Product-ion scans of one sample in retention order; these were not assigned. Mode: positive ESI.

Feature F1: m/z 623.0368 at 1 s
strong (>30%): 623.031 540.007
medium (5-30%): 477.989 558.018 475.993 393.971 455.989 331.955 415.973 541.008 457.985 413.978
weak (<5%): 351.963 353.956 289.943

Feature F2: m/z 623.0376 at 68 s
strong (>30%): 623.033 540.007 477.989
medium (5-30%): 558.018 475.992 455.986 393.970 415.972 413.977 541.012 331.955 289.941 457.985 351.962

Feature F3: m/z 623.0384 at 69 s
strong (>30%): 623.033 540.006
medium (5-30%): 477.990 558.016 475.993 455.986 393.969 415.974 413.974 541.005 331.953 351.958 287.951
weak (<5%): 395.969 289.946

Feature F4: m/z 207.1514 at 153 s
strong (>30%): 91.054
medium (5-30%): 118.065 115.054 143.073 117.058 72.081 132.082 142.065 130.065 146.061 144.078 119.068
weak (<5%): 65.039 92.058

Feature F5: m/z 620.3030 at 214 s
strong (>30%): 540.006 477.989
medium (5-30%): 558.014 455.988 475.993 393.973 415.969 331.957 541.005 413.973 351.959 352.943

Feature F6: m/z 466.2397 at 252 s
strong (>30%): 344.172
medium (5-30%): 343.164 345.178 285.158 271.146 179.095 286.169

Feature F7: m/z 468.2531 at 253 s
strong (>30%): 344.173 285.159
medium (5-30%): 345.181 343.168 468.246
weak (<5%): 286.165

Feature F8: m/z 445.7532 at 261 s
strong (>30%): 430.332
medium (5-30%): 431.331 273.222 383.296 431.373 430.278 445.747
weak (<5%): 147.046 161.120 312.993

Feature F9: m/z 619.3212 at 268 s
strong (>30%): 540.007 477.991 558.014
medium (5-30%): 475.991 415.974 373.175 455.990 393.967 541.006 289.942 457.984 559.021 413.975
weak (<5%): 373.963 329.959

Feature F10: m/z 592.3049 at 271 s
strong (>30%): 343.165 344.168
medium (5-30%): 466.222 589.297 464.219 465.225 345.173 467.236 590.305

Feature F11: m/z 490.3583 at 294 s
strong (>30%): 430.332 273.224 490.357 383.295
medium (5-30%): 161.133 412.318 255.210 431.331 472.342 274.225 159.115 256.217 384.300 178.124 164.109 147.116 100.077 413.319

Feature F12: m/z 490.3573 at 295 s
strong (>30%): 430.332 273.222 412.322 490.353 383.293
medium (5-30%): 431.334 255.212 161.132 121.065 472.342 413.321 178.124 384.299 447.240 274.224 100.076 473.343 465.259

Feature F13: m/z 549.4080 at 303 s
strong (>30%): 549.401 527.200 447.243 451.369 429.386
medium (5-30%): 545.210 452.370 429.228 509.189 430.385 448.244 411.218 175.118 528.205 496.361 413.231 220.937 357.283

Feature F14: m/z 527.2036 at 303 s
strong (>30%): 429.384
medium (5-30%): 430.387 412.360 413.364
weak (<5%): 431.395

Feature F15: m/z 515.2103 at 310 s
strong (>30%): 395.256 142.938
medium (5-30%): 396.258 435.249 417.238

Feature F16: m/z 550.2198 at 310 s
strong (>30%): 527.198 447.244 509.186 545.212 528.203
medium (5-30%): 429.232 448.245 411.221 510.193 529.205 412.222 546.212 430.232
weak (<5%): 547.205

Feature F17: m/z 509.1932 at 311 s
strong (>30%): 447.241 448.244 411.221 429.233
medium (5-30%): 509.189 412.221 465.254 430.237 478.219 294.941

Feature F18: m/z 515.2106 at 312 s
strong (>30%): 395.254 142.939
medium (5-30%): 396.261 435.252 162.114 144.932
weak (<5%): 397.260 417.237 243.101

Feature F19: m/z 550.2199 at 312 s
strong (>30%): 527.199 447.245 509.191 429.231 411.223 528.202 545.209 448.245
medium (5-30%): 510.194 546.217 412.230 511.199 529.202 430.233 431.239
weak (<5%): 491.181 527.508 134.098

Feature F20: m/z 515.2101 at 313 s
strong (>30%): 142.938 395.256
medium (5-30%): 396.257 160.952 58.960 397.267 151.115 213.031 494.193

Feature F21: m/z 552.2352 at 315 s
strong (>30%): 413.236 511.204 395.225 493.192 529.212 431.248
medium (5-30%): 396.230 449.258 414.238 512.210 530.220 494.194 547.224 432.254 450.260 429.226 531.217 527.202

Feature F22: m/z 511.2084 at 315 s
strong (>30%): 413.237 431.248 395.227
medium (5-30%): 449.256 414.245 511.204 493.195 432.250 154.931 447.240 396.229 161.131 357.278 403.112 172.942 277.110 433.248 175.151

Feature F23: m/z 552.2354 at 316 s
strong (>30%): 413.239 511.206 529.215 431.249 395.226 493.194
medium (5-30%): 449.258 494.194 512.207 414.236 513.206 527.195 136.923 530.219 432.247 323.150 411.217 450.260

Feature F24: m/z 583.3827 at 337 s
strong (>30%): 485.409 145.134 128.108
medium (5-30%): 486.415 487.417 468.953 411.378 485.492
weak (<5%): 399.046

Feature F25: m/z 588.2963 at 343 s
strong (>30%): 180.101 303.170 301.156
medium (5-30%): 343.166 468.246 344.178 552.270 304.173
weak (<5%): 442.086 124.081

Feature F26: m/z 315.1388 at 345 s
strong (>30%): 180.101 240.055
medium (5-30%): 222.042 204.035 301.152 258.064 122.058 124.075 138.090 121.087
weak (<5%): 181.102 188.922 242.062 248.904 136.119

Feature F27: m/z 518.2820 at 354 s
strong (>30%): 431.247 449.259 413.240 467.269
medium (5-30%): 432.251 450.261 395.226 414.243 495.261 468.274 396.224 477.252

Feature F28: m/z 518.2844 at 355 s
strong (>30%): 449.257 431.246 413.234 467.268
medium (5-30%): 450.263 395.225 432.251 414.241 495.261 468.273 485.283 469.285 477.246
weak (<5%): 433.257 449.207

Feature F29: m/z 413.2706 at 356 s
strong (>30%): 413.266
medium (5-30%): 357.279
weak (<5%): 187.146 140.064 145.099 309.856

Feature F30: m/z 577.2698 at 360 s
strong (>30%): 495.208 513.219 415.252 397.242 433.261
medium (5-30%): 416.257 496.214 514.224 531.232 497.208 398.244 434.263 515.218 149.134 452.280 269.100 163.149
weak (<5%): 177.156

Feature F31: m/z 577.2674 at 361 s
strong (>30%): 513.219 495.209 415.251 397.242 433.263
medium (5-30%): 496.212 514.224 416.258 531.228 434.268 398.247 515.225 136.922 497.211
weak (<5%): 154.933 163.148 349.060 451.273

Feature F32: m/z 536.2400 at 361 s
strong (>30%): 415.251 495.211 397.241 433.262 513.216
medium (5-30%): 416.256 398.246 451.270 434.262 163.149 399.243 135.117 514.221 496.213 154.932 136.922 149.131 497.210

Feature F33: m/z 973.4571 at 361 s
strong (>30%): 633.169 615.157
medium (5-30%): 634.171 635.169 262.886 292.894 274.884 616.162 636.168 621.172
weak (<5%): 359.292 256.872

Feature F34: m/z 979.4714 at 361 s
strong (>30%): 262.889 621.173
medium (5-30%): 635.166 264.884 634.177 622.181 623.173 636.168 617.152
weak (<5%): 637.175 619.158 292.893

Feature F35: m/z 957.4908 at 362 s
strong (>30%): 142.939 501.226 502.230
medium (5-30%): 519.238 144.935 503.224 877.517 520.240
weak (<5%): 381.275 617.183 483.217 515.228

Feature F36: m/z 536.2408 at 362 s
strong (>30%): 415.252 397.241 495.208 433.263 513.220
medium (5-30%): 416.256 514.225 398.244 451.272 496.209 434.268 349.066 172.944 135.117 154.934 163.149 136.920 431.140

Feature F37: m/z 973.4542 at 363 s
strong (>30%): 633.166
medium (5-30%): 615.159 634.171 635.164 292.892 262.888 274.881 617.156 256.870 616.161

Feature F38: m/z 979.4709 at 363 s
strong (>30%): 262.888 621.175
medium (5-30%): 979.465 635.173 634.168 622.182 636.162 264.885 633.167 615.157 638.177 617.157
weak (<5%): 359.291 623.168 502.233 889.592

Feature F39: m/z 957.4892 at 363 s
strong (>30%): 501.226 142.937
medium (5-30%): 519.236 502.227 240.910 520.238 617.195 503.220 513.215 600.191
weak (<5%): 381.281 144.930 878.579 514.230 519.152 521.231

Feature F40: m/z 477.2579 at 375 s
strong (>30%): 431.246 449.259 413.238 415.284
medium (5-30%): 467.270 432.250 395.227 450.262 396.229 416.279 414.241 433.252 433.296 468.270
weak (<5%): 434.291 440.252 451.261 413.731

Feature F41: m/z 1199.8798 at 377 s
strong (>30%): 807.575 415.282 808.577
medium (5-30%): 416.285 433.292 809.582
weak (<5%): 417.289

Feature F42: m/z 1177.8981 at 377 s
strong (>30%): 785.593 357.279 786.595 375.290
medium (5-30%): 358.283 787.597 376.295 767.582 393.301 768.585

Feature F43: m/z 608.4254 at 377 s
strong (>30%): 357.279
medium (5-30%): 358.281 608.419 412.271 449.257 412.776 467.267 431.251
weak (<5%): 421.279 359.287 339.269 403.767 403.269

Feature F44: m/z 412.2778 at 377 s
strong (>30%): 357.278
medium (5-30%): 358.281 215.184 395.226 247.170 135.117 147.116 261.183 221.155 339.269
weak (<5%): 175.148 95.088 161.133 249.189 321.256 201.163

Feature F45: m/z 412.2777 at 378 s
strong (>30%): 357.280
medium (5-30%): 358.283 221.153 147.119 249.184 189.164 247.172 275.201 339.269 161.132
weak (<5%): 261.181 359.290 215.179 175.148 195.141 321.260

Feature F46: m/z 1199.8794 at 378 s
strong (>30%): 807.575 415.282 808.578
medium (5-30%): 416.284 809.580 433.292

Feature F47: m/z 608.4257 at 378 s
strong (>30%): 357.279
medium (5-30%): 358.285 608.421 412.275 403.267 449.259 431.246 467.270 450.261
weak (<5%): 339.266 412.773 359.286

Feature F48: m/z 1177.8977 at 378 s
strong (>30%): 785.592 357.279 786.598 375.291
medium (5-30%): 358.283 376.295 787.607 767.583 393.301 768.586

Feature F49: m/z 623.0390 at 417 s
strong (>30%): 623.032 540.007
medium (5-30%): 477.990 558.015 455.990 393.971 475.994 413.981 415.971 351.959 289.944 478.990 541.006 559.022 353.949 457.987
weak (<5%): 136.920 331.953

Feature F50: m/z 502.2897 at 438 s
strong (>30%): 451.273 433.261 415.251
medium (5-30%): 452.280 434.267 397.243 416.250 398.244 417.253
weak (<5%): 435.267

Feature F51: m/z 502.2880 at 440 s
strong (>30%): 451.274 433.261 415.252
medium (5-30%): 397.241 434.269 452.278 416.252 435.264 469.277
weak (<5%): 398.242

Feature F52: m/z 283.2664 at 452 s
strong (>30%): 81.070 93.070 83.085 107.087 69.071 95.086 79.055 121.101 97.066 97.102 91.055
medium (5-30%): 135.117 149.134 111.080 109.101 111.117 163.148 67.055

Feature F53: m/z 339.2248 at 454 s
strong (>30%): 339.221 321.213
medium (5-30%): 322.211 155.041
weak (<5%): 263.171

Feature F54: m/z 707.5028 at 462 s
strong (>30%): 707.493
medium (5-30%): 221.059

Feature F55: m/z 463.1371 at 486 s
strong (>30%): 225.043 299.062 223.063
medium (5-30%): 281.051 226.044 300.062 207.031 224.061 283.044 285.014 227.044 301.060 284.040 356.077 355.076 268.980 209.923 413.314

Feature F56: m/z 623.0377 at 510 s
strong (>30%): 623.033 540.006
medium (5-30%): 477.990 558.013 475.991 393.973 455.990 415.974 541.016 331.953 413.980 478.990 125.994
weak (<5%): 291.939 395.963 457.981

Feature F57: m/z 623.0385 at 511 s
strong (>30%): 623.033 540.006
medium (5-30%): 558.017 477.990 475.993 393.969 455.991 413.985 541.011 331.956 415.979 559.016 457.990
weak (<5%): 602.024

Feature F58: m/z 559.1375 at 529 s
strong (>30%): 559.132
weak (<5%): 227.037 225.066 287.012 223.058 301.060 355.074 357.060

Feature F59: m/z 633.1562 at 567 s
strong (>30%): 633.149
weak (<5%): 357.070 355.069 358.068 285.009 223.068 356.070 225.064 287.013 359.051 431.083 301.056 267.996 277.168 343.016 74.047

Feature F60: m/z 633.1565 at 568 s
strong (>30%): 633.150
medium (5-30%): 357.068
weak (<5%): 223.062 355.071 224.065 286.014 356.072 225.057 299.060 285.007 287.003 300.063 358.065 359.070 301.061 207.028 359.035 282.050

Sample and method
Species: Homo sapiens
Acquired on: maXis
Preparation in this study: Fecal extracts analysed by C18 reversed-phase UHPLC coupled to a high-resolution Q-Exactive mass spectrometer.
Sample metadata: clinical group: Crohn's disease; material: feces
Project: IBD Severity Part 2 Human Samples
